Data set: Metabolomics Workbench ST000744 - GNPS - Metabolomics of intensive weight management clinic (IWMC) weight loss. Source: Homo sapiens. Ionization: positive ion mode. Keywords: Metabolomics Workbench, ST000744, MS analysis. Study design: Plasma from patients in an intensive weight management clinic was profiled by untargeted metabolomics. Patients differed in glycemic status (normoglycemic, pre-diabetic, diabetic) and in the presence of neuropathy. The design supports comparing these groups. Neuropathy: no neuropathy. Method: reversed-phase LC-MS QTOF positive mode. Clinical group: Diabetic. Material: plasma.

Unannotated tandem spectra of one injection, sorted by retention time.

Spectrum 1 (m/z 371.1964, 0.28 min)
371.1965 100
59.0623 66
129.0543 16
268.9803 14
354.3571 12
268.2646 8
311.1931 5
147.0651 5
241.1799 5
326.9568 4

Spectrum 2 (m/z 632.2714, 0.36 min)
615.2279 100
315.1248 27
299.0947 21
299.1297 16
300.1335 15
514.2017 13
614.2169 9
273.1145 7
598.2043 6
513.1942 6

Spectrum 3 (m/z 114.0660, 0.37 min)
114.0624 100
86.0672 3
79.0484 2
96.9201 2
55.0538 1

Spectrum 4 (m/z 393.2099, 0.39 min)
294.8737 100
114.8926 63
112.8955 22
136.9396 18
212.9706 17
292.8763 13
294.9288 8
212.8702 5
310.8467 4
138.9377 4

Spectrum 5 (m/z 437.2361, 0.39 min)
339.0015 100
114.8936 69
377.0480 61
354.9767 47
112.8961 40
136.9403 36
294.8715 27
338.8601 27
278.9078 25
339.1124 22

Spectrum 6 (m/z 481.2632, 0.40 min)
136.9396 100
316.9196 83
218.9423 76
300.9460 75
234.9159 26
382.9479 18
398.9230 14
284.9710 7
202.9686 7
317.1149 5

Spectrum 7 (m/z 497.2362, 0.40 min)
497.2364 100
316.9213 83
136.9399 76
218.9432 59
234.9166 39
398.9248 31
300.9464 25
332.8958 20
414.9006 6
317.9258 3

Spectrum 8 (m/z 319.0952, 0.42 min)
319.0975 100
138.9383 99
136.9401 60
220.9418 53
236.9152 33
218.9437 25
234.9171 5
274.9128 3
258.9861 2
168.9510 2

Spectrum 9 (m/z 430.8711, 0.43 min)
234.9171 100
332.8943 95
136.9393 77
430.8713 28
371.0008 4
333.0822 2
168.9503 1
267.1015 1

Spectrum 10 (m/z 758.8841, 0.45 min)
758.8921 100
578.9017 38
316.9214 26
480.9275 21
300.9475 19
594.8761 15
562.9286 12
699.1220 11
660.9050 9
425.1355 9

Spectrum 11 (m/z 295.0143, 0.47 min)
295.0150 100
114.8943 38
277.2160 17
212.8457 17
136.9410 14
112.8960 12
212.9736 8
158.0524 7
278.1374 6
204.1070 5

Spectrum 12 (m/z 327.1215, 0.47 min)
327.1216 100
245.1187 6
229.1413 4
162.8981 3
98.9868 3
291.2333 3
197.0588 2
136.9352 2
153.0697 2
245.0145 2
